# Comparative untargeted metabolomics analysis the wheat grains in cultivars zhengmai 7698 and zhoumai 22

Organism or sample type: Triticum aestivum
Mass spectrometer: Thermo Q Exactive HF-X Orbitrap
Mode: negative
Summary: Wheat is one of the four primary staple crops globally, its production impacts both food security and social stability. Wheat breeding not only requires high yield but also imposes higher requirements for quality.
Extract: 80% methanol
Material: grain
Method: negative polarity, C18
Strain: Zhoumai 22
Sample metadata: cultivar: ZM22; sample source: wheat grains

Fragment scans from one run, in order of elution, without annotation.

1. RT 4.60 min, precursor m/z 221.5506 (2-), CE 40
strong (>30%): 300.9911 153.0162 192.9280 174.9202
medium (5-30%): 62.4882 206.0236 62.4913 92.9949 59.0129 152.9790

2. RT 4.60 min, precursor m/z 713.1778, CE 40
strong (>30%): 300.9892 550.0189 373.0509 193.2497 435.1936 188.9320

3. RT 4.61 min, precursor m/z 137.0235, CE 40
strong (>30%): 62.3977 87.6091 62.5441 58.0032 111.8062 91.7802 111.3915 56.2708 111.5449 59.1863

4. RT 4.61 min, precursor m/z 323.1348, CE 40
strong (>30%): 59.0131 301.0075 300.9743 78.9582 323.1390 303.1096 70.9327 54.9247

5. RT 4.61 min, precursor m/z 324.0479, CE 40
strong (>30%): 266.0904 150.0412 300.9799
medium (5-30%): 133.0159 116.0350 217.1206 146.9605 113.0507 243.3002 153.1414

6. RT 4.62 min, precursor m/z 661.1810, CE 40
strong (>30%): 214.9054 214.8792 300.9839
medium (5-30%): 388.3594 281.2167 123.1337 431.8999

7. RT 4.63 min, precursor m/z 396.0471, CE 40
strong (>30%): 213.8760 300.9942 213.9020 396.0527
medium (5-30%): 150.0428 233.9970 350.0452 206.0011 176.0595

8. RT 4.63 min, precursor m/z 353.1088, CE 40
strong (>30%): 353.1129 59.0128 215.1788 249.0637 191.0836 215.2260 215.1847
medium (5-30%): 301.0015 215.1326 103.0397

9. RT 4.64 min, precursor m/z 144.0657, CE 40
strong (>30%): 82.2784 78.4977 63.8587 64.1910 56.8358

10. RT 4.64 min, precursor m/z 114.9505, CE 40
strong (>30%): 62.3983 66.9367 92.4366 76.8816

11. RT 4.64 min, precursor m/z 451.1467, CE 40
strong (>30%): 216.0437 216.0171 301.0018
medium (5-30%): 300.9689 180.0569 144.1746 96.8643

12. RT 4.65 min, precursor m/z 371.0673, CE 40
strong (>30%): 213.8397 135.0302 300.9906
medium (5-30%): 299.0500 112.9847 105.9769

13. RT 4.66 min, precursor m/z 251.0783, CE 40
strong (>30%): 135.0303 251.0790 216.0735
medium (5-30%): 161.0473 194.9263 148.0724

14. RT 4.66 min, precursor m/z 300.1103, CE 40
strong (>30%): 300.1116 136.0410 148.0405 92.0500 187.9427
medium (5-30%): 231.9330 211.1117 296.9362 210.0790 93.9544

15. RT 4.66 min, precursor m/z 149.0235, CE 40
strong (>30%): 62.4389 126.0706 107.8526 52.4686 62.4356

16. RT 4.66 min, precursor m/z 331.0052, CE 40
strong (>30%): 153.0184 125.0233 168.0065 168.0428 137.0236 89.0232 149.9964 300.9733
medium (5-30%): 263.0183 301.0127

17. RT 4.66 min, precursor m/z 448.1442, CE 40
strong (>30%): 214.1642 214.1227
medium (5-30%): 90.1086 214.2129

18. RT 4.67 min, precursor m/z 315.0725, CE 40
strong (>30%): 315.0725 108.0205 152.0108 153.0185
medium (5-30%): 109.0283 300.9865
weak (<5%): 100.1359

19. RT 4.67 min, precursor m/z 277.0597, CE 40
strong (>30%): 218.5606
medium (5-30%): 128.0350 56.1324 88.7041 100.3398 99.7608 64.7939 80.2197

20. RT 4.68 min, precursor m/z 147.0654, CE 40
strong (>30%): 62.3950 79.5100 52.8688 79.8133 54.0635 53.2147

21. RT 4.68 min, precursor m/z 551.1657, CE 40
strong (>30%): 505.1635 300.9777 301.0082 75.0091 74.0085 485.8050 59.0135 331.0389 415.7115 242.2194

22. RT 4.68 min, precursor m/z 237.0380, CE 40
strong (>30%): 151.0407 152.9977 132.9911 104.9957 219.0296 123.0451 120.9964
medium (5-30%): 139.9371

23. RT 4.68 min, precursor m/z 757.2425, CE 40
strong (>30%): 216.2022
medium (5-30%): 301.0038 111.9214 521.3485 446.4455 245.0166

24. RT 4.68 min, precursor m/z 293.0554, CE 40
strong (>30%): 89.0241 274.8831 216.2084 157.0125 181.0364 81.0229 108.8923
medium (5-30%): 216.1620

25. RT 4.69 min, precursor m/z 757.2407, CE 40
strong (>30%): 300.9829
medium (5-30%): 681.9467 458.3455 581.9393 190.9099 301.0164 66.9308

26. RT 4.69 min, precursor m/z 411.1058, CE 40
strong (>30%): 96.9589
medium (5-30%): 241.0053 300.9760 301.0186 79.9567 95.9519
weak (<5%): 59.0131 179.1586

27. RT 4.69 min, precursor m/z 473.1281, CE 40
strong (>30%): 300.9798
medium (5-30%): 177.0201 404.4688

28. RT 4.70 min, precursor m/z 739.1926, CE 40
strong (>30%): 300.9808
medium (5-30%): 333.8368 363.8431 111.9341

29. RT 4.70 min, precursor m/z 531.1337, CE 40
strong (>30%): 217.8461 217.8210
medium (5-30%): 301.0015 463.1502 63.9391 60.0606

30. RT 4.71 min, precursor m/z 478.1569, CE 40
strong (>30%): 323.1041 300.9827 89.0241 432.1552 179.0567 272.9266
medium (5-30%): 159.1346 71.0131 160.0022
